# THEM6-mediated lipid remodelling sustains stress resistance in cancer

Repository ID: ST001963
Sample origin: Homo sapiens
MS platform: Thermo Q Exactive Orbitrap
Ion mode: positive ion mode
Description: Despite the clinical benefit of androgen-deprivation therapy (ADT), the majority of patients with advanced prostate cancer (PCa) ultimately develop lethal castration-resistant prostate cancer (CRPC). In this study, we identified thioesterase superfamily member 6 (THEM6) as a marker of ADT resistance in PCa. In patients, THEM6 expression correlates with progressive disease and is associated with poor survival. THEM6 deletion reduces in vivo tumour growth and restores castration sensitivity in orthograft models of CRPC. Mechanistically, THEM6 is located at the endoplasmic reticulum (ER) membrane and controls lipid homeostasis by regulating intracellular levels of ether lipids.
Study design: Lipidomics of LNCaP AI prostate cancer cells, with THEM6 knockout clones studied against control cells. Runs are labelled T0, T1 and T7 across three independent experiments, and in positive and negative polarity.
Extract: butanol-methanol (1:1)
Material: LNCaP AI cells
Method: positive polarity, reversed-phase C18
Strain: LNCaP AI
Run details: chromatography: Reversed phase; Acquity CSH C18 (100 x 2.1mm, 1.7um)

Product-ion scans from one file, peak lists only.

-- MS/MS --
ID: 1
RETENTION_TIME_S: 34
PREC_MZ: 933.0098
* 735.192	85%
* 899.184	100%

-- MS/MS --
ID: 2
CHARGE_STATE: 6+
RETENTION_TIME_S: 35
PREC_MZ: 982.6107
* 483.498	83%
* 488.912	87%
* 1560.588	92%
* 2344.432	100%

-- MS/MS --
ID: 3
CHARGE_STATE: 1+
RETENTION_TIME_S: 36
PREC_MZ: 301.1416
* 96.922	59%
* 106.951	4%
* 164.930	14%
* 165.033	13%
* 165.988	6%
* 176.029	4%
* 186.912	42%
* 198.973	4%
* 254.899	25%
* 301.142	100%

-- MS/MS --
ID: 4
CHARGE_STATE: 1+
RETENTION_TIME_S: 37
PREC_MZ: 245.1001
* 108.949	22%
* 177.025	20%
* 186.912	97%
* 204.923	10%
* 245.100	100%

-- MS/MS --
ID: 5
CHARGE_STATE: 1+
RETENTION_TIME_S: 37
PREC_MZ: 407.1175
* 104.107	5%
* 135.003	17%
* 202.887	22%
* 221.017	4%
* 254.900	27%
* 270.873	100%
* 280.092	23%

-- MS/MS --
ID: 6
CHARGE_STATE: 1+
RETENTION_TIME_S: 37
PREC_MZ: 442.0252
* 374.037	100%

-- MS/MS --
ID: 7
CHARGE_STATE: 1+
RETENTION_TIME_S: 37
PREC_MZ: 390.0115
* 58.524	1%
* 64.236	1%
* 78.848	1%
* 81.789	1%
* 91.367	2%
* 94.848	1%
* 254.899	7%
* 390.011	100%

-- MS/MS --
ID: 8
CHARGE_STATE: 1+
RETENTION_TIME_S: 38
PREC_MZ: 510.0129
* 112.896	5%
* 374.037	100%
* 390.012	13%
* 396.020	10%

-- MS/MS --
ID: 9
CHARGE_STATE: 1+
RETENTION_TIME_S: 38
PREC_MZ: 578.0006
* 87.982	8%
* 96.089	9%
* 197.956	8%
* 248.871	9%
* 374.037	100%
* 396.018	13%

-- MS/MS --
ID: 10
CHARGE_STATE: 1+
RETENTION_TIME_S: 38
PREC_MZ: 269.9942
* 134.019	100%
* 164.930	6%
* 170.042	5%
* 252.085	6%

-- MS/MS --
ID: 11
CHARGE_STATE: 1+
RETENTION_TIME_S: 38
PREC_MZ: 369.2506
* 84.081	4%
* 96.922	23%
* 106.950	2%
* 164.930	4%
* 191.040	1%
* 241.154	5%
* 310.905	2%
* 334.154	1%
* 369.249	100%

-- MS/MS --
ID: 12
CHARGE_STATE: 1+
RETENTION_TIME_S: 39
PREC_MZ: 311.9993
* 164.930	10%
* 168.964	16%
* 176.009	5%
* 176.029	5%
* 176.043	9%
* 176.066	20%
* 184.938	81%
* 228.037	30%
* 244.011	100%
* 311.997	5%

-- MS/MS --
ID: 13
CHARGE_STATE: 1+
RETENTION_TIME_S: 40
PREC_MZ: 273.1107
* 67.927	3%
* 121.117	2%
* 130.104	3%
* 273.110	100%

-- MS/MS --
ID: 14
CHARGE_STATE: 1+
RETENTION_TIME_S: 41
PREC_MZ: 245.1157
* 50.047	1%
* 84.054	1%
* 119.898	1%
* 142.033	4%
* 156.010	2%
* 170.028	3%
* 184.939	4%
* 185.941	3%
* 186.912	6%
* 245.116	100%

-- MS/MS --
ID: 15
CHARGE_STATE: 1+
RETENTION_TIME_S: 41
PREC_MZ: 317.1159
* 59.977	9%
* 87.979	9%
* 134.905	10%
* 136.924	9%
* 141.877	10%
* 180.904	40%
* 196.878	100%
* 202.886	11%
* 228.037	19%

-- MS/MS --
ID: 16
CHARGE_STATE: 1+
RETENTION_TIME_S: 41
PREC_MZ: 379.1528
* 74.062	8%
* 83.957	9%
* 165.169	9%
* 207.955	11%
* 208.973	15%
* 379.154	100%

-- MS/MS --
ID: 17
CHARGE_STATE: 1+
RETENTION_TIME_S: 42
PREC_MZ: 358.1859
* 175.119	7%
* 184.073	100%

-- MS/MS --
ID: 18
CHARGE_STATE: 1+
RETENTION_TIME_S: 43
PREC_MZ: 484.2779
* 84.081	3%
* 189.116	2%
* 212.059	2%
* 346.080	2%
* 351.241	2%
* 456.784	2%
* 484.277	100%

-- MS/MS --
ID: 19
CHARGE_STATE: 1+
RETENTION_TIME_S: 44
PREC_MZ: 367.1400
* 104.107	53%
* 184.073	100%
* 367.139	10%

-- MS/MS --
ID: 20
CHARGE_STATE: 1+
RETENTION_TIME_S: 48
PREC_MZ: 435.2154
* 56.110	2%
* 58.662	2%
* 81.825	2%
* 94.253	2%
* 115.214	2%
* 156.282	2%
* 217.777	2%
* 300.459	2%
* 435.215	100%

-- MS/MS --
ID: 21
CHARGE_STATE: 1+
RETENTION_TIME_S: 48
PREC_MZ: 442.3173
* 50.965	8%
* 107.990	11%
* 122.965	12%
* 176.866	10%
* 267.123	55%
* 285.134	100%
* 341.196	20%

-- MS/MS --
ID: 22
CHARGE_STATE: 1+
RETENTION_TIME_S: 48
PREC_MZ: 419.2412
* 60.941	1%
* 116.121	1%
* 127.881	1%
* 262.170	1%
* 419.241	100%

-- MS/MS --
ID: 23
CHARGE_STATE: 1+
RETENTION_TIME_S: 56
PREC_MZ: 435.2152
* 91.979	9%
* 275.062	11%
* 276.229	10%
* 358.023	12%
* 405.321	12%
* 435.214	100%

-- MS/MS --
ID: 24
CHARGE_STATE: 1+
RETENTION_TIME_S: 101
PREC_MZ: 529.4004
* 184.073	100%

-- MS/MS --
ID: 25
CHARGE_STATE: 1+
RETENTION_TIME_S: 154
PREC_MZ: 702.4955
* 55.969	92%
* 95.017	81%
* 100.955	79%
* 168.973	88%
* 213.157	95%
* 296.707	100%
* 530.513	93%

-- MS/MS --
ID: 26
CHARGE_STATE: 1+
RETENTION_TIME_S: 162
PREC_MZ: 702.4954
* 56.932	80%
* 170.222	76%
* 187.911	82%
* 331.888	92%
* 384.006	87%
* 457.757	100%

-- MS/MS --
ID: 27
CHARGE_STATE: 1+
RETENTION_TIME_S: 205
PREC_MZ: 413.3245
* 103.095	1%
* 137.040	1%
* 141.917	1%
* 156.138	1%
* 275.748	1%
* 413.324	100%

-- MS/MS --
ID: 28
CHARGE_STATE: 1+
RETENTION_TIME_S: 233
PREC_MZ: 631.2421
* 73.942	4%
* 106.060	4%
* 164.920	100%
* 260.184	5%
* 262.898	58%
* 270.052	4%
* 347.289	4%
* 488.371	5%

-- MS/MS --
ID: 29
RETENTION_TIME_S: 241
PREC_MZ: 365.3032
* 61.946	2%
* 114.959	2%
* 185.042	3%
* 254.887	3%
* 325.781	3%
* 365.303	100%

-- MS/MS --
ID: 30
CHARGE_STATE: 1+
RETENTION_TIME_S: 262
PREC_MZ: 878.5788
* 87.875	16%
* 194.790	15%
* 415.174	82%
* 471.238	70%
* 527.301	100%
* 545.748	16%
* 563.228	28%
* 619.285	22%
* 648.589	16%
* 807.609	17%
